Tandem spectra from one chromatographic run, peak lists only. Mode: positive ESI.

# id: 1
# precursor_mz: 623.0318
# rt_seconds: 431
Ion m/z|RelativeIntensity
623.030|1.00
558.012|0.26
541.006|0.07
540.004|0.82
477.985|0.31
475.989|0.21
455.983|0.17
415.969|0.10
413.971|0.11
393.967|0.18

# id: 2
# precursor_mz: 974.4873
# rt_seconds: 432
Ion m/z|RelativeIntensity
808.579|0.12
807.570|0.49
806.573|1.00
748.502|0.23
747.494|0.36
624.507|0.16
623.500|0.31
601.520|0.09
146.960|0.21
86.067|0.08

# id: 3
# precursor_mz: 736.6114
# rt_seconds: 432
Ion m/z|RelativeIntensity
736.611|1.00
499.379|0.05
498.376|0.14
480.365|0.04
476.381|0.02
475.380|0.11
474.375|0.37
456.364|0.05
236.135|0.13
144.080|0.02

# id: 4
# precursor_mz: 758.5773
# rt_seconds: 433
Ion m/z|RelativeIntensity
758.584|0.13
672.527|0.06
671.524|0.12
185.058|0.06
184.055|1.00

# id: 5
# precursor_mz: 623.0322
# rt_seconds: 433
Ion m/z|RelativeIntensity
623.032|1.00
558.012|0.27
540.004|0.81
477.984|0.32
475.990|0.18
455.982|0.16
415.966|0.17
413.972|0.10
393.963|0.13
331.943|0.09

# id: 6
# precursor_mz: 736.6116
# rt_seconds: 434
Ion m/z|RelativeIntensity
736.611|1.00
499.379|0.04
498.376|0.14
480.365|0.04
476.382|0.02
475.378|0.11
474.375|0.36
456.364|0.06
236.134|0.12
144.080|0.02

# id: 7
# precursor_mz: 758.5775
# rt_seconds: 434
Ion m/z|RelativeIntensity
758.585|0.12
672.527|0.05
671.522|0.13
185.058|0.06
184.055|1.00

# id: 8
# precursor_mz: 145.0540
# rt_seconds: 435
Ion m/z|RelativeIntensity
145.055|0.29
131.938|0.08
129.025|0.16
128.026|1.00
121.943|0.14
101.015|0.05
62.897|0.11

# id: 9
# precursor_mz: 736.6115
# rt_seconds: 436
Ion m/z|RelativeIntensity
736.611|1.00
499.380|0.05
498.377|0.15
480.365|0.04
476.383|0.02
475.378|0.11
474.376|0.37
456.364|0.06
236.135|0.14
144.079|0.02

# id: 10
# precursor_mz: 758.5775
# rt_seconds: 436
Ion m/z|RelativeIntensity
758.585|0.13
672.526|0.06
671.523|0.12
185.058|0.06
184.055|1.00

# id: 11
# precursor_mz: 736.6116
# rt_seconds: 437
Ion m/z|RelativeIntensity
736.611|1.00
499.380|0.05
498.376|0.15
480.365|0.04
476.382|0.02
475.379|0.12
474.375|0.38
456.365|0.06
236.135|0.13
144.080|0.02

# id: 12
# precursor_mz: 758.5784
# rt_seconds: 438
Ion m/z|RelativeIntensity
758.588|0.14
672.530|0.05
671.524|0.13
185.058|0.06
184.055|1.00

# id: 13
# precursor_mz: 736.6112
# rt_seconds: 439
Ion m/z|RelativeIntensity
736.611|1.00
499.380|0.05
498.376|0.14
480.365|0.04
476.382|0.02
475.378|0.11
474.375|0.38
456.364|0.05
236.135|0.12
144.080|0.02

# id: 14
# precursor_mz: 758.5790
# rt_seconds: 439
Ion m/z|RelativeIntensity
758.583|0.15
672.528|0.06
671.522|0.12
185.057|0.06
184.055|1.00

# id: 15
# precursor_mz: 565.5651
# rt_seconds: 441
Ion m/z|RelativeIntensity
565.564|0.07
327.327|0.20
311.303|0.19
310.300|1.00
309.318|0.17
300.298|0.06
299.294|0.28
283.270|0.20
282.267|0.99
281.283|0.16

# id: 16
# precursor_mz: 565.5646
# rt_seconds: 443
Ion m/z|RelativeIntensity
565.566|0.06
328.330|0.06
327.328|0.23
311.303|0.21
310.301|1.00
309.316|0.22
299.294|0.22
283.269|0.24
282.268|0.90
281.283|0.17

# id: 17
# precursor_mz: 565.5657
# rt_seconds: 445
Ion m/z|RelativeIntensity
565.566|0.09
327.327|0.25
311.304|0.22
310.300|0.87
309.316|0.15
300.299|0.07
299.294|0.24
283.270|0.21
282.267|1.00
281.283|0.16

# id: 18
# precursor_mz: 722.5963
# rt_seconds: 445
Ion m/z|RelativeIntensity
722.595|1.00
622.490|0.14
621.485|0.21
599.500|0.16
484.361|0.23
461.364|0.17
460.358|0.44
222.118|0.18
130.063|0.24
84.053|0.12

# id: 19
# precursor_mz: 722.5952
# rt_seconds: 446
Ion m/z|RelativeIntensity
722.595|1.00
622.491|0.19
621.487|0.26
600.503|0.13
599.501|0.15
484.361|0.19
461.359|0.20
460.361|0.51
222.118|0.14
130.062|0.19

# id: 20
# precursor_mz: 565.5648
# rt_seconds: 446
Ion m/z|RelativeIntensity
565.568|0.07
328.329|0.06
327.327|0.24
311.303|0.23
310.300|1.00
309.316|0.18
299.295|0.23
283.270|0.22
282.267|0.91
281.282|0.17

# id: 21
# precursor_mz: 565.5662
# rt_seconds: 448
Ion m/z|RelativeIntensity
565.562|0.15
327.327|0.30
311.302|0.22
310.301|0.98
309.316|0.22
300.296|0.09
299.293|0.24
283.273|0.19
282.267|1.00
281.281|0.16

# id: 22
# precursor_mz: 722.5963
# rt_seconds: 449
Ion m/z|RelativeIntensity
722.594|1.00
622.486|0.16
621.483|0.21
599.501|0.13
484.362|0.17
461.363|0.14
460.359|0.51
222.119|0.25
130.063|0.32
120.941|0.13

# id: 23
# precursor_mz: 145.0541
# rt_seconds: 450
Ion m/z|RelativeIntensity
145.054|0.11
129.023|0.17
128.026|1.00
121.942|0.20
105.017|0.05
103.929|0.07
101.013|0.05
62.898|0.12

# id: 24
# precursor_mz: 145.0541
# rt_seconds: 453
Ion m/z|RelativeIntensity
145.052|0.30
131.936|0.05
130.023|0.05
129.024|0.31
128.025|1.00
121.942|0.06
98.071|0.05
62.897|0.08

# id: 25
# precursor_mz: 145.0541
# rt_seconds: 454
Ion m/z|RelativeIntensity
145.055|0.43
131.938|0.17
129.023|0.19
128.026|1.00
121.943|0.12
101.012|0.10
98.070|0.06
91.027|0.07
84.054|0.06
62.898|0.09

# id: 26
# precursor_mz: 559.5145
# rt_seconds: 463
Ion m/z|RelativeIntensity
559.517|1.00
557.483|0.10
557.440|0.10
513.290|0.07
367.129|0.04
255.132|0.03

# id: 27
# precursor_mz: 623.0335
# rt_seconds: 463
Ion m/z|RelativeIntensity
623.031|1.00
558.012|0.23
540.005|0.90
477.985|0.33
475.992|0.23
455.981|0.19
415.966|0.14
413.970|0.14
393.965|0.14
331.945|0.10

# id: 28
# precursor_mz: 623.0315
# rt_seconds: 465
Ion m/z|RelativeIntensity
623.031|1.00
558.014|0.31
540.004|0.92
477.984|0.51
475.991|0.26
455.985|0.20
415.970|0.16
413.968|0.21
393.968|0.25
331.943|0.11

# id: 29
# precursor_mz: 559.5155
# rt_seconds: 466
Ion m/z|RelativeIntensity
559.516|1.00
557.486|0.12
557.435|0.20
557.373|0.04
515.303|0.04
513.295|0.07
351.164|0.04
192.991|0.04
176.046|0.04
107.941|0.06

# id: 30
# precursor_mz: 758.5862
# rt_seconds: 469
Ion m/z|RelativeIntensity
758.591|0.32
684.552|0.08
673.534|0.05
672.527|0.20
671.524|0.49
498.377|0.04
185.058|0.05
184.055|1.00

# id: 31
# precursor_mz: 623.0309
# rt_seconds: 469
Ion m/z|RelativeIntensity
623.030|1.00
558.016|0.29
540.004|0.90
477.986|0.42
475.987|0.24
455.982|0.22
415.964|0.17
413.969|0.26
393.960|0.16
331.943|0.13

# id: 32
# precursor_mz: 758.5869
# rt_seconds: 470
Ion m/z|RelativeIntensity
758.589|0.36
684.554|0.09
673.527|0.03
672.526|0.23
671.523|0.48
599.499|0.03
498.373|0.05
185.058|0.06
184.055|1.00

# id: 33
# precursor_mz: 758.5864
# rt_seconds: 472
Ion m/z|RelativeIntensity
758.592|0.43
685.556|0.05
684.551|0.07
673.531|0.07
672.527|0.25
671.522|0.54
498.377|0.04
393.296|0.03
185.057|0.06
184.054|1.00

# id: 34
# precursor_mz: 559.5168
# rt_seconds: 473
Ion m/z|RelativeIntensity
559.516|1.00
557.434|0.09
557.334|0.04
514.289|0.04
513.289|0.16
513.246|0.03
195.084|0.04
184.963|0.06
181.065|0.04
176.045|0.04

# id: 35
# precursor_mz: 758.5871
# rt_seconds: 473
Ion m/z|RelativeIntensity
758.593|0.39
685.560|0.03
684.554|0.09
673.532|0.04
672.526|0.21
671.524|0.53
498.375|0.04
185.059|0.07
184.055|1.00

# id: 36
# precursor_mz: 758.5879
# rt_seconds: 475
Ion m/z|RelativeIntensity
758.590|0.46
685.560|0.04
684.556|0.10
673.529|0.06
672.527|0.24
671.523|0.55
599.506|0.03
498.376|0.05
185.059|0.06
184.055|1.00

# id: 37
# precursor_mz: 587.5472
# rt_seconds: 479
Ion m/z|RelativeIntensity
587.549|1.00
585.509|0.02
585.446|0.04
437.176|0.02
339.178|0.02
307.155|0.02
269.123|0.02
192.991|0.04
184.961|0.03
138.044|0.02

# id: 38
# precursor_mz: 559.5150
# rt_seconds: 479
Ion m/z|RelativeIntensity
559.515|1.00
557.438|0.16
514.292|0.04
512.274|0.03
316.975|0.03
192.992|0.05
184.966|0.03
164.090|0.03
121.035|0.03
48.981|0.04

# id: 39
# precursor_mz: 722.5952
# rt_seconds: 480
Ion m/z|RelativeIntensity
722.593|1.00
623.504|0.21
621.488|0.19
601.512|0.18
599.496|0.14
484.360|0.25
461.363|0.14
460.360|0.48
222.117|0.17
130.062|0.29

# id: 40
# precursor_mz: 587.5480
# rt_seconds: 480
Ion m/z|RelativeIntensity
587.545|1.00
585.522|0.03
585.448|0.07
584.333|0.03
558.022|0.03
192.990|0.16
184.962|0.03
176.045|0.03
148.997|0.03
132.966|0.03

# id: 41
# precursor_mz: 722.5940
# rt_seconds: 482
Ion m/z|RelativeIntensity
722.594|1.00
719.462|0.11
623.499|0.19
621.487|0.17
601.517|0.21
599.504|0.13
484.361|0.28
460.359|0.30
222.120|0.18
130.062|0.26

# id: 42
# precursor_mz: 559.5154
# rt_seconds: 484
Ion m/z|RelativeIntensity
559.515|1.00
557.486|0.05
557.438|0.13
514.294|0.06
513.290|0.08
192.989|0.13
191.012|0.04
184.959|0.10
176.044|0.04
132.963|0.04

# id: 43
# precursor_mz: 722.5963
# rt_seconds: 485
Ion m/z|RelativeIntensity
722.593|1.00
623.497|0.26
621.484|0.13
601.516|0.22
599.503|0.17
484.362|0.26
461.361|0.11
460.359|0.51
222.118|0.12
130.064|0.21

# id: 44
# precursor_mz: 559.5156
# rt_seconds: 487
Ion m/z|RelativeIntensity
559.516|1.00
557.494|0.07
557.438|0.11
557.384|0.03
513.292|0.12
210.036|0.03
192.990|0.10
184.961|0.05
162.032|0.06
105.043|0.03

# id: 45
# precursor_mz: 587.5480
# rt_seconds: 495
Ion m/z|RelativeIntensity
587.548|1.00
585.520|0.04
585.449|0.08
437.184|0.03
323.134|0.03
251.077|0.02
197.059|0.02
192.991|0.06
184.963|0.04
162.031|0.04

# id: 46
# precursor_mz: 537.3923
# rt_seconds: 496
Ion m/z|RelativeIntensity
537.393|1.00
499.274|0.04
318.780|0.07
299.292|0.04
282.265|0.20
235.119|0.04
192.989|0.08
184.960|0.14
176.047|0.06
90.949|0.04

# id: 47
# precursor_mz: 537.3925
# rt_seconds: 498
Ion m/z|RelativeIntensity
537.392|1.00
535.321|0.05
311.280|0.04
283.272|0.05
282.267|0.18
281.283|0.04
209.058|0.03
202.026|0.04
192.989|0.09
184.962|0.03

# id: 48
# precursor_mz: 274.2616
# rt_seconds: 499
Ion m/z|RelativeIntensity
274.262|1.00
272.132|0.06
256.251|0.14
254.237|0.06
191.065|0.13
189.097|0.10
117.043|0.06
106.060|0.11
105.044|0.06
88.046|0.06

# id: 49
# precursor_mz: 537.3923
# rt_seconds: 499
Ion m/z|RelativeIntensity
537.393|1.00
535.382|0.02
535.263|0.03
346.963|0.02
299.300|0.02
283.269|0.03
282.270|0.10
192.991|0.04
184.959|0.04
176.046|0.02

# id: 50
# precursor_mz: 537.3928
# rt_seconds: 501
Ion m/z|RelativeIntensity
537.393|1.00
535.311|0.02
533.231|0.02
369.206|0.02
336.792|0.02
283.271|0.03
282.267|0.08
281.283|0.04
192.993|0.06
184.963|0.04

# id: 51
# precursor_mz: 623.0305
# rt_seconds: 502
Ion m/z|RelativeIntensity
623.031|0.96
558.012|0.35
541.009|0.16
540.005|1.00
477.982|0.32
475.991|0.19
455.983|0.12
413.966|0.17
393.963|0.24
331.944|0.11

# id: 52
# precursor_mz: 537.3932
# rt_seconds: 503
Ion m/z|RelativeIntensity
537.392|1.00
341.195|0.06
282.269|0.26
192.991|0.19
184.961|0.11
184.873|0.06
176.994|0.05
176.048|0.08
162.030|0.06
80.918|0.06

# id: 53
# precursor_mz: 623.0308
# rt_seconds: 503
Ion m/z|RelativeIntensity
623.033|1.00
558.017|0.28
540.004|0.89
477.989|0.29
475.993|0.18
455.982|0.18
413.968|0.21
393.966|0.17
351.948|0.12
331.942|0.11

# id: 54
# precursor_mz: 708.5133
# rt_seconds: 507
Ion m/z|RelativeIntensity
665.461|0.10
664.458|0.40
663.454|0.74
608.396|0.37
607.389|0.91
552.330|0.38
551.327|1.00
496.270|0.22
495.262|0.70
439.205|0.10

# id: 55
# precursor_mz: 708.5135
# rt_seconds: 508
Ion m/z|RelativeIntensity
664.460|0.35
663.452|0.60
609.398|0.10
608.393|0.37
607.391|1.00
552.329|0.38
551.326|0.99
496.265|0.31
495.264|0.80
439.198|0.14

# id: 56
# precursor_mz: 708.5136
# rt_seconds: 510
Ion m/z|RelativeIntensity
664.458|0.35
663.455|0.75
609.397|0.11
608.393|0.44
607.391|0.97
552.331|0.33
551.326|1.00
496.267|0.31
495.263|0.72
439.198|0.11

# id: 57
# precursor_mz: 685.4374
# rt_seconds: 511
Ion m/z|RelativeIntensity
685.437|1.00
683.435|0.02

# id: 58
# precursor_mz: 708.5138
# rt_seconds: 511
Ion m/z|RelativeIntensity
665.460|0.09
664.458|0.36
663.455|0.70
608.395|0.40
607.391|0.90
552.330|0.33
551.326|1.00
496.267|0.21
495.262|0.75
439.200|0.13

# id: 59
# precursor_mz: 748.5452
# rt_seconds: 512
Ion m/z|RelativeIntensity
746.595|0.17
745.581|0.25
745.473|0.13
685.438|0.08
663.458|0.18
607.391|0.11
551.333|0.08
495.261|0.15
192.990|0.07
86.068|1.00

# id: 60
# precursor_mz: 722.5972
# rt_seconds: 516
Ion m/z|RelativeIntensity
722.594|1.00
686.441|0.19
685.436|0.54
623.499|0.23
621.489|0.13
484.357|0.30
461.368|0.12
460.358|0.47
222.120|0.18
130.064|0.30

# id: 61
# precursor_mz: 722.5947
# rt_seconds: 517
Ion m/z|RelativeIntensity
722.593|1.00
685.439|0.41
623.502|0.22
621.487|0.11
601.517|0.13
484.355|0.19
461.360|0.16
460.359|0.51
222.116|0.18
130.063|0.23

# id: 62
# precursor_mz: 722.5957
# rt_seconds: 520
Ion m/z|RelativeIntensity
722.591|1.00
686.444|0.19
685.437|0.39
623.498|0.23
621.489|0.14
601.518|0.21
484.361|0.30
460.358|0.48
222.120|0.17
130.064|0.27

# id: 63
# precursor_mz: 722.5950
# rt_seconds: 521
Ion m/z|RelativeIntensity
722.594|1.00
686.439|0.18
685.434|0.37
623.503|0.18
621.480|0.15
484.358|0.19
461.359|0.18
460.359|0.53
222.117|0.19
130.062|0.24

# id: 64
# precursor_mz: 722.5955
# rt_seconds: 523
Ion m/z|RelativeIntensity
722.597|1.00
686.439|0.16
685.440|0.30
624.508|0.14
623.499|0.21
601.518|0.23
484.361|0.24
460.359|0.45
222.119|0.12
130.063|0.34

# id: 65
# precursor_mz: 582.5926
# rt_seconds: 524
Ion m/z|RelativeIntensity
538.533|0.06
537.531|0.16
300.297|0.07
299.295|0.46
283.271|0.17
282.268|1.00
281.284|0.23
192.992|0.05
184.961|0.04
176.047|0.05

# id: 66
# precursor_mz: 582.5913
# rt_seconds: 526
Ion m/z|RelativeIntensity
579.367|0.07
538.551|0.06
537.531|0.16
299.294|0.49
283.272|0.21
282.268|1.00
281.280|0.20
192.991|0.11
176.044|0.15
162.031|0.07

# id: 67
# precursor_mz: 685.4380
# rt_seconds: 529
Ion m/z|RelativeIntensity
685.438|1.00
683.434|0.48
354.995|0.04
346.956|0.05
192.993|0.11
184.957|0.06
176.047|0.08
162.032|0.05
133.997|0.04
123.019|0.03

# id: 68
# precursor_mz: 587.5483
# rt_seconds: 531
Ion m/z|RelativeIntensity
587.548|1.00
585.533|0.05
585.436|0.02
585.371|0.04
459.320|0.03
346.956|0.03
200.934|0.02
192.990|0.11
184.962|0.06
176.047|0.07

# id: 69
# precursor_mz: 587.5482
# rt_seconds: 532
Ion m/z|RelativeIntensity
587.549|1.00
585.532|0.04
283.270|0.02
269.984|0.03
241.027|0.02
209.100|0.02
192.993|0.10
184.961|0.07
176.045|0.05
162.030|0.06

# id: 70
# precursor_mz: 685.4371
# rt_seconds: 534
Ion m/z|RelativeIntensity
685.437|1.00
683.624|0.05
683.437|0.45
339.183|0.03
323.141|0.03
237.098|0.04
192.990|0.12
184.964|0.04
176.044|0.07
133.998|0.03

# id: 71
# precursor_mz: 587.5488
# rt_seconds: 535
Ion m/z|RelativeIntensity
587.549|1.00
585.527|0.05
585.276|0.03
459.331|0.03
341.194|0.05
336.150|0.03
269.935|0.03
192.990|0.07
184.959|0.10
176.044|0.07

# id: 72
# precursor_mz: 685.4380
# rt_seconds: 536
Ion m/z|RelativeIntensity
685.437|1.00
683.641|0.07
683.437|0.66
683.354|0.08
666.653|0.06
437.193|0.07
282.265|0.08
192.990|0.08
184.961|0.12
176.048|0.09

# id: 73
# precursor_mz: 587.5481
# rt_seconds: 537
Ion m/z|RelativeIntensity
587.548|1.00
585.537|0.04
459.323|0.04
252.956|0.02
226.935|0.02
192.991|0.07
184.960|0.09
181.064|0.02
176.047|0.06
133.996|0.04

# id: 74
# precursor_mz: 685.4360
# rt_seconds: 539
Ion m/z|RelativeIntensity
685.440|1.00
683.434|0.77
666.646|0.09
354.988|0.07
343.214|0.06
216.907|0.06
192.989|0.09
176.045|0.10
162.031|0.08
158.939|0.05

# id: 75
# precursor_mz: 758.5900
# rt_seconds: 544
Ion m/z|RelativeIntensity
758.594|0.58
685.571|0.04
684.552|0.13
673.531|0.08
672.525|0.36
671.523|0.76
498.376|0.17
393.289|0.05
185.057|0.11
184.055|1.00

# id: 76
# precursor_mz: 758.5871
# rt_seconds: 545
Ion m/z|RelativeIntensity
758.592|0.32
685.559|0.04
684.555|0.09
673.526|0.05
672.528|0.24
671.523|0.54
498.373|0.08
185.058|0.09
184.055|1.00

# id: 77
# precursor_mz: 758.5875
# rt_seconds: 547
Ion m/z|RelativeIntensity
758.589|0.34
684.556|0.07
673.534|0.04
672.525|0.23
671.523|0.39
575.506|0.03
498.377|0.11
185.058|0.07
184.055|1.00

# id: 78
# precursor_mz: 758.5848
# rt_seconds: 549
Ion m/z|RelativeIntensity
758.587|0.22
684.557|0.05
673.527|0.03
672.526|0.13
671.523|0.32
575.500|0.07
498.378|0.07
185.058|0.07
184.055|1.00

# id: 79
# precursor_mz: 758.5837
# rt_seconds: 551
Ion m/z|RelativeIntensity
758.590|0.16
684.555|0.05
673.531|0.03
672.527|0.10
671.522|0.23
576.504|0.05
575.502|0.09
498.376|0.04
185.058|0.06
184.055|1.00

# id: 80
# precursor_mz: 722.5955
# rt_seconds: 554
Ion m/z|RelativeIntensity
722.595|1.00
623.499|0.10
485.359|0.08
484.360|0.18
461.364|0.10
460.360|0.50
226.937|0.12
222.118|0.15
130.063|0.25
84.051|0.11

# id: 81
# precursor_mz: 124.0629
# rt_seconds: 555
Ion m/z|RelativeIntensity
124.063|1.00
122.070|0.06
120.057|0.03
107.035|0.10
83.032|0.22
80.020|0.04
79.021|0.03

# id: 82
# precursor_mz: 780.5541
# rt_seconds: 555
Ion m/z|RelativeIntensity
780.554|0.09
722.483|0.04
721.478|0.08
598.488|0.05
597.485|0.11
575.502|0.08
207.981|0.20
185.058|0.05
184.055|1.00
146.960|0.11

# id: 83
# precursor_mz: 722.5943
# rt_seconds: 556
Ion m/z|RelativeIntensity
722.595|1.00
623.499|0.20
621.487|0.11
484.359|0.28
461.363|0.13
460.358|0.52
226.935|0.26
222.117|0.17
158.943|0.11
130.063|0.30

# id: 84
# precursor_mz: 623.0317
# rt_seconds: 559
Ion m/z|RelativeIntensity
623.030|1.00
558.015|0.28
540.005|0.80
477.986|0.35
475.988|0.16
455.985|0.14
415.968|0.09
413.971|0.11
393.963|0.16
331.945|0.09

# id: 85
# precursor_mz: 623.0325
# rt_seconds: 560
Ion m/z|RelativeIntensity
623.031|1.00
558.015|0.31
541.004|0.08
540.004|0.92
477.986|0.32
475.990|0.22
455.982|0.19
415.966|0.16
413.971|0.11
393.964|0.20

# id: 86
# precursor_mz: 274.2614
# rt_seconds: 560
Ion m/z|RelativeIntensity
274.262|1.00
272.136|0.04
256.253|0.20
254.236|0.10
230.230|0.08
228.875|0.04
140.961|0.04
115.939|0.04
102.065|0.11
88.048|0.07

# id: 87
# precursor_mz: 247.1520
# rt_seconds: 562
Ion m/z|RelativeIntensity
165.095|0.08
162.934|0.10
148.065|0.39
145.946|0.08
136.950|0.07
135.948|0.32
133.951|0.07
124.063|1.00
117.933|0.06
83.029|0.06

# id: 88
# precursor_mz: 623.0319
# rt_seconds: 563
Ion m/z|RelativeIntensity
623.032|1.00
558.015|0.28
540.003|0.87
477.986|0.35
475.989|0.20
455.983|0.17
415.967|0.11
413.971|0.10
393.964|0.18
331.945|0.12

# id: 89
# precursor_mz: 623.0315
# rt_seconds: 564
Ion m/z|RelativeIntensity
623.032|1.00
558.015|0.32
540.004|0.96
477.985|0.34
475.990|0.20
455.984|0.17
415.967|0.15
413.971|0.13
393.964|0.18
331.943|0.10

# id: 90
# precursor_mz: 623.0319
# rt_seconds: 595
Ion m/z|RelativeIntensity
623.032|1.00
558.013|0.26
541.006|0.09
540.004|0.89
477.987|0.34
475.990|0.19
455.984|0.16
415.966|0.10
413.971|0.11
393.964|0.21

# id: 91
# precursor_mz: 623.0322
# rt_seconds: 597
Ion m/z|RelativeIntensity
623.032|1.00
558.015|0.27
541.005|0.09
540.004|0.93
477.985|0.32
475.991|0.19
455.984|0.18
415.968|0.11
413.971|0.12
393.964|0.19

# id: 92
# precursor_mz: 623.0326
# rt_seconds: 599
Ion m/z|RelativeIntensity
623.031|1.00
558.014|0.35
540.004|0.97
477.985|0.40
475.989|0.21
455.983|0.18
415.967|0.14
413.971|0.13
393.965|0.21
331.945|0.11

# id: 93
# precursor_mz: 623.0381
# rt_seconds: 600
Ion m/z|RelativeIntensity
623.038|1.00
558.021|0.34
540.009|0.98
477.990|0.34
475.994|0.21
455.989|0.18
415.970|0.13
413.976|0.12
393.968|0.19
331.947|0.10

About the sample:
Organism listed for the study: Several mushrooms species
MS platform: impact HD
Setting: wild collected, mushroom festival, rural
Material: mushroom fruiting body tissue
Extract: methanol
Project: Mount Pisgah Mushrooms 2019 Samples
